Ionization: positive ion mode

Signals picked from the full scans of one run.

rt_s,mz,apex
144,351.728,6.6e3
144,692.043,1.0e4
144,257.975,6.4e3
144,408.715,5.4e3
144,464.793,5.3e3
144,440.747,1.2e4
144,422.747,1.1e4
144,377.688,8.2e3
144,310.198,7.7e3
144,352.710,5.1e3
144,431.194,5.1e3
144,576.284,4.8e3
145,277.117,1.9e4
145,386.208,6.5e3
145,392.712,6.3e3
145,386.007,5.3e3
145,338.803,4.9e3
145,642.672,4.8e3
145,488.728,2.2e4
145,448.745,1.7e4
145,482.258,1.5e4
145,482.510,1.4e4
145,261.143,1.4e4
145,399.212,1.2e4
145,567.038,4.9e3
145,437.571,5.3e3
145,546.263,5.3e3
145,488.304,5.3e3
146,416.287,1.1e4
146,567.625,8.6e3
146,362.188,5.8e3
146,442.562,5.4e3
146,487.591,5.2e3
146,373.697,1.9e4
146,293.702,1.4e4
146,696.347,1.4e4
146,586.390,1.3e4
146,536.754,1.2e4
146,536.503,1.2e4
146,718.308,7.2e3
